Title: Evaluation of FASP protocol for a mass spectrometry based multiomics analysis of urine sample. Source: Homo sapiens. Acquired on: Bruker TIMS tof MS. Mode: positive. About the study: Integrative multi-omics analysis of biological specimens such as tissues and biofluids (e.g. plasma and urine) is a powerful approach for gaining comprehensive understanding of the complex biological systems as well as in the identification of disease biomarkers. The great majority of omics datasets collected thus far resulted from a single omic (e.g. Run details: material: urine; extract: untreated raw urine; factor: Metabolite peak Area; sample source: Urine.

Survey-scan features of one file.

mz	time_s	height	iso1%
382.131	314	5.5e3	32
86.095	314	4.1e3	-
248.055	314	2.3e3	-
82.039	314	2.1e3	-
230.136	314	2.1e3	-
290.076	314	2.0e3	-
267.074	314	4.0e3	20
279.093	314	3.5e3	25
237.084	314	2.9e3	-
267.120	314	2.6e3	-
313.079	314	2.6e3	-
127.048	314	2.5e3	-
423.155	314	2.2e3	34
197.053	314	2.1e3	-
402.138	314	2.0e3	-
165.063	315	9.6e3	-
356.165	315	8.7e3	24
378.134	315	6.7e3	19
342.077	315	5.3e3	13
166.047	315	4.9e3	-
148.037	315	3.4e3	-
266.146	315	3.4e3	-
462.136	315	3.3e3	-
364.059	315	2.8e3	-
195.110	315	2.7e3	-
316.062	315	2.6e3	-
213.085	315	2.6e3	-
302.192	316	5.8e3	26
317.203	316	4.7e3	27
418.126	316	4.6e3	-
140.032	316	4.2e3	-
271.072	316	3.5e3	23
197.089	316	2.2e3	-
208.094	316	1.9e3	-
384.134	316	1.9e3	-
286.136	316	1.8e3	-
283.071	316	2.5e3	-
233.089	316	2.0e3	-
80.048	316	2.0e3	-
400.141	316	1.8e3	-
325.048	317	9.4e3	-
70.064	317	7.7e3	-
438.181	317	6.2e3	25
169.095	317	5.7e3	-
414.175	317	3.0e3	-
272.120	317	1.9e3	-
356.093	317	3.9e3	22
175.085	317	2.7e3	-
174.088	318	8.1e3	-
253.114	318	5.4e3	21
447.107	318	3.5e3	22
357.208	318	2.5e3	-
182.042	318	1.9e3	-
220.059	319	3.6e3	-
328.219	319	2.6e3	22
369.123	319	2.5e3	-
492.177	319	2.2e3	37
315.187	319	2.2e3	-
139.000	319	1.9e3	-
69.033	319	1.9e3	-
443.129	319	1.8e3	-
231.131	319	6.7e3	-
84.080	319	4.4e3	-
412.159	319	3.4e3	-
268.162	319	3.2e3	-
200.053	319	2.9e3	-
436.224	319	2.3e3	25
213.120	319	2.1e3	-
308.081	319	2.0e3	-
318.187	320	8.6e3	21
112.049	320	6.8e3	-
221.089	320	6.2e3	15
126.090	320	3.6e3	-
226.068	320	2.2e3	-
718.826	320	2.1e3	65
125.021	320	2.0e3	-
571.192	320	1.8e3	28
379.116	320	1.8e3	-
257.110	320	2.5e3	-
488.156	320	2.0e3	-
243.131	320	1.8e3	-
232.581	321	7.5e3	-
57.033	321	2.2e3	-
120.079	321	3.4e3	-
144.100	321	2.8e3	-
319.125	321	2.2e3	-
71.049	321	1.9e3	-
223.105	322	5.5e3	-
261.141	322	3.8e3	-
720.332	322	2.7e3	76
472.175	322	2.2e3	27
283.123	322	2.1e3	-
490.132	322	2.1e3	-
474.735	322	2.0e3	37
371.224	322	1.9e3	-
334.181	323	9.3e3	16
348.124	323	8.1e3	19
274.161	323	7.1e3	-
314.156	323	3.7e3	-
341.043	323	3.5e3	-
278.066	323	3.4e3	-
241.115	323	2.4e3	-
164.068	323	1.9e3	-
143.032	324	7.9e3	12
311.120	324	4.8e3	-
243.051	324	4.6e3	19
226.105	324	4.3e3	-
298.082	324	3.3e3	-
359.093	324	2.6e3	33
113.058	324	2.6e3	-
300.047	324	2.2e3	-
247.071	324	2.1e3	-
179.054	324	2.0e3	-
319.062	324	7.9e3	24
326.082	324	7.3e3	-
357.172	324	2.5e3	29
136.037	324	2.3e3	-
304.160	324	2.2e3	-
180.062	324	1.9e3	-
330.077	325	5.8e3	18
182.077	325	5.2e3	-
263.099	325	4.5e3	-
196.094	325	3.6e3	-
238.104	325	3.1e3	-
347.092	325	2.5e3	-
369.074	325	2.2e3	-
162.019	325	1.9e3	-
164.035	325	1.8e3	-
231.167	325	1.8e3	-
326.155	325	1.7e3	-
154.048	325	9.6e3	-
196.142	325	8.0e3	-
267.130	325	5.4e3	20
151.121	325	3.4e3	-
160.094	325	2.8e3	-
265.070	325	2.2e3	-
270.189	325	2.0e3	-
273.055	325	1.9e3	-
311.069	326	4.7e3	20
304.146	326	4.4e3	-
609.770	326	3.5e3	65
395.139	326	3.1e3	-
453.191	326	3.1e3	-
368.093	326	2.7e3	-
217.101	326	2.2e3	-
281.143	326	1.8e3	-
178.087	327	5.4e3	-
436.223	327	4.2e3	17
84.043	327	2.2e3	-
100.074	327	2.1e3	-
316.171	327	6.4e3	16
116.069	327	5.7e3	-
209.089	327	5.7e3	16
214.031	327	5.3e3	-
393.163	327	5.1e3	27
409.202	327	4.2e3	20
247.106	327	2.9e3	-
505.222	327	2.3e3	-
207.110	327	2.1e3	-
114.053	327	2.0e3	-
249.082	328	6.2e3	-
307.161	328	5.4e3	22
168.027	328	4.7e3	12
474.184	328	3.0e3	-
242.662	328	2.3e3	42
236.013	328	1.8e3	-
139.000	328	5.1e3	-
623.245	328	4.8e3	35
386.139	328	4.8e3	31
132.063	328	4.6e3	-
432.164	328	4.0e3	33
153.052	328	3.5e3	-
707.314	328	3.3e3	105
538.218	328	2.3e3	43
200.069	328	2.2e3	-
361.065	328	2.0e3	-
314.086	328	1.9e3	-
322.127	329	5.6e3	16
707.565	329	4.6e3	47
334.107	329	4.1e3	27
292.081	329	3.6e3	-
210.110	329	3.3e3	21
107.048	329	3.3e3	-
559.210	329	2.6e3	35
169.069	329	2.6e3	-
135.028	329	2.0e3	-
260.055	329	1.9e3	-
171.063	330	4.8e3	-
445.176	330	3.7e3	20
79.053	330	3.0e3	-
225.084	330	2.6e3	-
83.048	330	2.1e3	-
286.161	330	1.8e3	-
332.166	330	5.1e3	27
90.054	330	4.1e3	-
426.143	330	2.6e3	15
129.053	331	9.1e3	9
242.097	331	8.3e3	-
326.105	331	5.5e3	17
202.104	331	5.3e3	15
361.167	331	4.6e3	23
231.081	331	3.7e3	-
184.094	331	2.9e3	-
366.172	331	2.2e3	-
311.166	331	1.8e3	-
61.039	331	6.2e3	-
282.141	331	6.2e3	-
305.082	331	4.2e3	19
298.092	331	3.6e3	-
362.104	331	3.5e3	19
220.094	331	3.4e3	-
218.078	331	2.5e3	-
306.162	331	2.0e3	-
196.142	332	9.2e3	15
314.155	332	5.9e3	-
169.047	332	5.5e3	-
517.179	332	2.6e3	30
388.119	332	2.6e3	-
304.172	332	2.2e3	-
367.058	333	8.3e3	19
339.089	333	4.0e3	-
389.149	333	3.8e3	-
379.081	333	3.5e3	23
285.132	333	2.9e3	-
286.135	333	2.8e3	-
493.223	333	2.0e3	-
215.136	333	6.0e3	-
319.132	333	2.8e3	-
393.200	333	2.2e3	-
216.084	334	6.3e3	-
224.125	334	5.1e3	-
437.149	334	4.4e3	34
318.162	334	3.7e3	22
250.067	334	2.2e3	-
55.017	334	2.2e3	-
210.157	334	2.0e3	-
280.161	334	1.9e3	-
230.099	334	1.9e3	-
390.134	334	1.8e3	-
198.073	334	7.7e3	-
213.095	334	7.3e3	-
245.060	334	4.7e3	-
310.172	334	4.7e3	-
261.120	334	4.5e3	29
203.115	334	4.2e3	-
248.111	334	3.8e3	-
283.071	334	2.7e3	-
186.089	334	2.6e3	-
361.113	334	2.3e3	-
746.187	334	2.3e3	47
267.094	334	2.3e3	-
137.080	334	1.9e3	-
278.101	334	1.8e3	-
234.094	335	6.8e3	-
376.166	335	6.4e3	20
170.078	335	5.6e3	-
243.131	335	5.0e3	-
235.077	335	4.9e3	-
272.123	335	3.4e3	26
269.146	335	3.3e3	19
150.075	335	2.5e3	-
53.013	335	2.3e3	-
437.204	335	2.1e3	-
318.114	335	1.9e3	-
347.092	335	1.8e3	-
110.069	335	4.2e3	-
193.027	335	2.9e3	-
292.151	335	2.9e3	-
69.044	335	2.8e3	-
310.135	335	1.9e3	-
230.045	335	1.8e3	-
315.187	336	5.7e3	19
163.059	336	4.8e3	-
334.103	336	2.2e3	-
434.138	336	2.0e3	-
263.135	336	1.8e3	-
67.028	336	6.5e3	-
124.037	336	5.1e3	-
42.033	336	4.5e3	-
459.100	336	3.9e3	24
83.059	336	3.7e3	-
235.104	336	3.2e3	26
82.064	336	2.5e3	-
285.123	337	5.3e3	23
290.156	337	3.2e3	-
152.032	337	3.0e3	-
231.167	337	2.7e3	-
377.024	337	2.7e3	-
283.162	337	2.3e3	-
84.043	337	2.3e3	-
423.192	337	2.2e3	-
131.051	337	1.7e3	-
314.087	338	7.8e3	15
192.099	338	7.3e3	14
208.130	338	7.0e3	-
165.136	338	5.7e3	-
551.227	338	5.2e3	36
147.074	338	4.8e3	17
370.108	338	4.1e3	22
84.080	338	4.0e3	-
107.047	338	3.6e3	-
412.153	338	3.6e3	-
195.110	338	3.5e3	-
177.100	338	2.9e3	-
94.064	338	2.5e3	-
132.079	338	2.2e3	-
360.124	338	2.1e3	-
223.095	338	2.1e3	-
366.172	338	1.9e3	-
163.120	338	1.9e3	-
146.094	338	1.9e3	-
343.156	338	1.8e3	-
263.099	338	7.6e3	23
259.198	338	6.0e3	-
236.088	338	4.5e3	15
535.233	338	4.0e3	51
152.068	338	3.6e3	-
158.094	338	3.4e3	-
241.115	338	3.3e3	-
222.071	338	3.3e3	-
363.035	338	2.9e3	-
459.166	338	2.8e3	25
156.075	338	2.8e3	-
251.136	338	2.3e3	-
129.064	339	7.4e3	-
176.104	339	4.6e3	-
206.040	339	4.6e3	-
496.143	339	2.4e3	-
171.046	339	2.3e3	-
228.110	339	1.9e3	-
583.194	339	1.8e3	42
290.192	339	1.8e3	-
212.089	339	2.7e3	-
295.123	339	2.7e3	-
328.134	339	2.3e3	-
243.167	339	2.3e3	-
526.097	339	2.0e3	-
398.125	339	1.9e3	-
249.129	339	1.7e3	-
229.115	340	9.0e3	-
527.227	340	4.0e3	27
299.155	340	3.6e3	-
226.087	340	3.4e3	-
202.124	340	2.6e3	-
51.022	340	1.7e3	-
53.001	340	2.2e3	-
231.058	340	2.2e3	-
273.140	340	2.2e3	-
210.073	340	2.0e3	-
297.177	340	1.8e3	-
348.172	341	4.9e3	22
373.094	341	4.8e3	23
315.150	341	4.1e3	-
406.154	341	2.4e3	-
270.075	341	2.2e3	-
540.113	341	7.4e3	29
311.156	341	5.0e3	23
292.117	341	4.5e3	-
344.140	341	3.2e3	35
46.065	341	2.7e3	-
354.077	341	2.6e3	-
330.161	341	2.4e3	-
316.171	341	2.2e3	-
605.211	341	2.1e3	40
326.155	341	2.0e3	-
391.226	341	1.9e3	-
254.111	341	1.9e3	-
362.151	342	9.7e3	21
132.100	342	5.2e3	-
226.115	342	3.8e3	-
294.098	342	3.5e3	-
190.084	342	2.6e3	-
184.095	342	2.2e3	-
150.053	342	2.2e3	-
504.211	342	1.9e3	-
355.083	342	1.8e3	-
376.118	343	5.6e3	19
143.116	343	4.8e3	-
230.009	343	4.5e3	-
70.028	343	4.0e3	-
272.121	343	3.5e3	23
359.091	343	3.4e3	30
551.201	343	2.6e3	49
269.108	343	2.2e3	-
368.149	343	2.0e3	-
225.121	343	1.7e3	-
183.063	343	6.0e3	-
250.107	343	5.1e3	16
356.092	343	4.6e3	24
381.074	343	4.0e3	-
409.166	343	3.6e3	27
233.081	343	2.5e3	-
366.114	343	1.8e3	-
352.098	344	7.7e3	19
334.157	344	3.4e3	-
69.032	344	3.3e3	-
68.049	344	3.2e3	-
411.134	344	3.1e3	25
98.059	344	3.0e3	-
127.093	344	2.6e3	-
